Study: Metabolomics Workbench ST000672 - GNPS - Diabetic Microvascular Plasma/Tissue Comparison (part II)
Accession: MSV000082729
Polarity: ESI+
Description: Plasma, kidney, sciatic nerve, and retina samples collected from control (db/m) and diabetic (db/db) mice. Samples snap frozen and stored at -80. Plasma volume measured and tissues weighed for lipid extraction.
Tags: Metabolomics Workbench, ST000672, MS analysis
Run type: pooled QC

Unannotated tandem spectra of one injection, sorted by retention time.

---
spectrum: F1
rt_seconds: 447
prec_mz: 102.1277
mass_to_charge: [58.0695, 60.0484, 60.0850, 102.1295]
y: [2, 56, 32, 100]

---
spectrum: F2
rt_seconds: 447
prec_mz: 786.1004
mass_to_charge: [125.0002, 184.0735, 185.0760]
y: [3, 100, 4]

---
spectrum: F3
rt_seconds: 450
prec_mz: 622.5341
mass_to_charge: [325.2732, 327.2897, 335.2597, 337.2735, 339.2890, 587.5017, 605.5142, 622.5366]
y: [12, 6, 4, 12, 3, 100, 11, 27]

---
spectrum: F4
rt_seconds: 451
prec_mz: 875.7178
mass_to_charge: [184.0726, 441.2839, 788.6130, 817.6414]
y: [13, 3, 100, 4]

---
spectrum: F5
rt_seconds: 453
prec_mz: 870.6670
mass_to_charge: [184.0721, 687.5641, 811.5593, 812.6123]
y: [12, 9, 29, 100]

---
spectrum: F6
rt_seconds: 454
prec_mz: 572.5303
mass_to_charge: [285.2448, 299.2565, 313.2738, 327.2914, 537.4852, 555.4967, 572.5231]
y: [4, 21, 24, 3, 100, 4, 19]

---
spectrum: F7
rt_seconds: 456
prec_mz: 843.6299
mass_to_charge: [184.0723, 185.0721, 660.5420, 760.5894, 783.6072, 784.5009, 784.5308, 784.5682, 785.5955, 785.6482, 808.6655, 825.7023, 826.6394]
y: [40, 4, 5, 5, 4, 3, 11, 4, 100, 51, 4, 3, 4]

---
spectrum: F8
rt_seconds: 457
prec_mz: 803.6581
mass_to_charge: [184.0734, 185.0756, 186.0792, 413.2653, 605.6004, 622.6132, 623.6136, 640.6207, 641.6223, 745.6016, 760.5341, 785.6619, 803.6515]
y: [18, 2, 1, 2, 1, 2, 9, 3, 19, 1, 1, 1, 100]

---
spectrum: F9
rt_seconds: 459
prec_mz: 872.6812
mass_to_charge: [184.0731, 814.6285]
y: [20, 100]

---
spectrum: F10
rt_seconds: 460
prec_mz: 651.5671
mass_to_charge: [59.0629, 133.1078, 355.2755, 356.2859, 462.3589, 574.4951, 616.5243, 641.5056, 651.5669]
y: [22, 2, 4, 4, 2, 3, 2, 3, 100]

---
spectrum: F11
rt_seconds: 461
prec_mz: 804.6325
mass_to_charge: [184.0728, 185.0747, 186.0777, 322.3407, 335.3294, 385.2727, 413.2724, 414.2660, 420.3207, 508.2821, 621.4882, 663.5709, 745.4703, 745.4982, 746.6058, 786.6656, 799.6718, 802.0627]
y: [39, 6, 3, 4, 5, 100, 4, 5, 58, 6, 10, 30, 8, 4, 27, 3, 3, 5]

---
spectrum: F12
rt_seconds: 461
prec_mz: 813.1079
mass_to_charge: [184.0731, 795.6719]
y: [100, 5]

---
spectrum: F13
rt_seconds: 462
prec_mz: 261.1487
mass_to_charge: [82.9984, 98.9747, 99.9795, 140.0013, 141.0068, 141.0312, 159.0310, 159.9983, 160.0358, 200.0620, 201.0614, 201.0714, 220.0564]
y: [8, 100, 41, 75, 35, 4, 24, 22, 34, 8, 6, 8, 18]

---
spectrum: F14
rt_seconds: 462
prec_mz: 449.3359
mass_to_charge: [59.0626, 162.9464, 184.0824, 262.2576, 350.3327, 410.3056, 410.8086, 411.3128, 419.3107, 419.8094, 449.3348]
y: [67, 18, 4, 11, 8, 29, 4, 6, 93, 6, 100]

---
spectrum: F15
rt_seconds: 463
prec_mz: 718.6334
mass_to_charge: [83.0875, 100.1122, 184.0730, 185.0762, 319.1936, 320.1941, 320.2058, 322.2128, 369.3518, 577.5089, 577.5409, 577.5773, 603.5373, 657.4850, 658.4839, 716.2669, 716.3259, 718.6276]
y: [2, 31, 20, 2, 3, 2, 1, 1, 2, 2, 1, 1, 3, 1, 13, 1, 1, 100]

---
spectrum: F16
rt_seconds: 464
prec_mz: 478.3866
mass_to_charge: [88.1136, 419.3094, 478.3927]
y: [100, 6, 62]

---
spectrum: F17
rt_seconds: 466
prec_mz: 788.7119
mass_to_charge: [125.0004, 184.0732, 185.0759, 770.6592, 786.1472]
y: [6, 100, 36, 16, 10]

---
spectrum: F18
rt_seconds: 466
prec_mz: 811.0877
mass_to_charge: [184.0731, 185.0762, 264.2668, 612.5923, 626.5758, 627.5845, 628.5814, 630.6084, 630.6351, 648.6348, 750.5703, 751.5756, 752.5821, 787.6722, 788.6693, 792.6655, 793.6578, 793.6832]
y: [100, 5, 10, 6, 5, 38, 5, 8, 4, 4, 7, 68, 11, 10, 5, 26, 4, 7]

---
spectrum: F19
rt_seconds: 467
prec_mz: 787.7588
mass_to_charge: [86.0983, 125.0000, 184.0728, 184.9621, 769.6558, 785.1548]
y: [3, 9, 100, 5, 23, 11]

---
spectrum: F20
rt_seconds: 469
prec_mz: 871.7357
mass_to_charge: [184.0725, 813.6808, 871.7326]
y: [17, 100, 14]

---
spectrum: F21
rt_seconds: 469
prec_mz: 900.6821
mass_to_charge: [184.0732, 602.3593, 758.5632, 813.6847, 842.6477, 900.6795]
y: [14, 1, 1, 29, 2, 100]

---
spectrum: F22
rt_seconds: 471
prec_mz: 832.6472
mass_to_charge: [184.0725, 612.6058, 630.6177, 649.5166, 691.6019, 773.5072, 774.6328, 803.1227, 830.0069]
y: [24, 9, 9, 7, 11, 10, 100, 6, 3]

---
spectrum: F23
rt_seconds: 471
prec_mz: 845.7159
mass_to_charge: [184.0732, 787.5873, 787.6659, 845.7157]
y: [20, 4, 100, 19]

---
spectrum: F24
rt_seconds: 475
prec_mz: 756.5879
mass_to_charge: [184.0733, 322.3457, 335.3303, 337.2736, 420.3235, 460.2806, 615.5684, 738.5771, 756.5844]
y: [3, 1, 1, 33, 19, 2, 10, 1, 100]

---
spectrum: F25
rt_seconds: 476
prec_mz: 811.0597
mass_to_charge: [184.0724, 262.2515, 264.2677, 612.6010, 626.5818, 627.5866, 628.5908, 630.6133, 648.6299, 750.5723, 751.5764, 752.5817, 792.6658, 793.6794]
y: [79, 13, 21, 9, 10, 66, 4, 40, 5, 9, 100, 6, 84, 12]

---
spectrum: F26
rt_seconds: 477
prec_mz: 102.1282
mass_to_charge: [58.0677, 60.0480, 60.0847, 74.0996, 102.1297]
y: [4, 55, 35, 2, 100]

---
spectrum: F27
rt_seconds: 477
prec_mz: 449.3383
mass_to_charge: [59.0618, 59.0696, 418.8357, 419.3279, 449.3384]
y: [46, 13, 13, 63, 100]

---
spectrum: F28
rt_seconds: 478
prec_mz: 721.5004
mass_to_charge: [59.0636, 83.0860, 100.1094, 184.0732, 185.0757, 370.3439, 579.5335, 580.5280, 580.5563, 721.4971]
y: [3, 1, 2, 20, 2, 3, 4, 20, 5, 100]

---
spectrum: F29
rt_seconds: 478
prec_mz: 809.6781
mass_to_charge: [184.0732, 626.5820, 668.6036, 750.5734]
y: [7, 50, 5, 100]

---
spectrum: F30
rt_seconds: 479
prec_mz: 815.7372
mass_to_charge: [125.0000, 184.0729, 185.0759, 186.0775, 797.6758, 813.0846]
y: [4, 100, 38, 14, 12, 7]

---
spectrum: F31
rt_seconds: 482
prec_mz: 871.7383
mass_to_charge: [184.0734, 812.5594, 813.6813, 871.7309]
y: [16, 3, 100, 15]

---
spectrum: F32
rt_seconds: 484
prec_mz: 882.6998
mass_to_charge: [184.0733, 824.6495, 882.6940]
y: [10, 100, 33]

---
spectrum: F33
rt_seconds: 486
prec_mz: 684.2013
mass_to_charge: [147.0650, 207.0359, 221.0840, 266.9994, 281.0520, 295.1067, 324.9916, 341.0169, 355.0687, 415.0424, 429.0870, 445.1152, 489.0547, 684.1993]
y: [2, 2, 6, 3, 6, 1, 1, 20, 11, 1, 31, 1, 1, 100]

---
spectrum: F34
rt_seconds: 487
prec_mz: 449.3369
mass_to_charge: [59.0631, 162.9473, 350.3358, 420.3228, 449.3406]
y: [100, 7, 4, 27, 93]

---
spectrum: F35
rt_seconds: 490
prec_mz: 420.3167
mass_to_charge: [118.9220, 149.0226, 162.9491, 222.0131, 264.2586, 268.9784, 294.9844, 295.0013, 295.2086, 297.0205, 309.0505, 313.0000, 313.0170, 319.1989, 325.0442, 355.0870, 385.1395, 385.3334, 403.1388, 411.3117, 420.3172]
y: [3, 2, 22, 3, 7, 4, 1, 1, 2, 4, 1, 12, 3, 3, 32, 3, 1, 9, 6, 27, 100]

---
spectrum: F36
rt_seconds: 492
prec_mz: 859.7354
mass_to_charge: [184.0730, 801.6803, 859.7295]
y: [17, 100, 17]

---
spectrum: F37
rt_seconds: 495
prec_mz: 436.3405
mass_to_charge: [57.0710, 121.0261, 149.0235, 167.0332, 275.1517, 279.1580, 391.2801, 391.3040, 436.3347]
y: [5, 5, 100, 9, 15, 8, 82, 13, 77]

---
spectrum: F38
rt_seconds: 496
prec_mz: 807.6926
mass_to_charge: [184.0724, 185.0756, 385.2731, 516.4012, 551.3292, 594.6248, 600.5995, 624.5024, 624.5581, 624.6035, 624.6373, 720.5609, 748.4930, 748.5157, 748.5574, 748.6149, 749.6071, 749.6347, 772.6382, 772.6719, 805.0045]
y: [100, 10, 10, 5, 6, 15, 7, 23, 18, 26, 17, 5, 15, 8, 37, 97, 9, 6, 20, 12, 6]

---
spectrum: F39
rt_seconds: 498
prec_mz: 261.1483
mass_to_charge: [98.9753, 99.9825, 140.0002, 140.0135, 141.0056, 141.0429, 143.0569, 158.9946, 159.0342, 160.0057, 160.0360, 200.0284, 201.0658, 201.0958, 261.1508]
y: [100, 19, 29, 6, 54, 29, 9, 10, 40, 16, 10, 7, 33, 26, 13]

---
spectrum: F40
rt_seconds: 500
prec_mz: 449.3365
mass_to_charge: [59.0634, 410.3352, 419.3277, 420.3184, 449.3370]
y: [74, 4, 4, 5, 100]
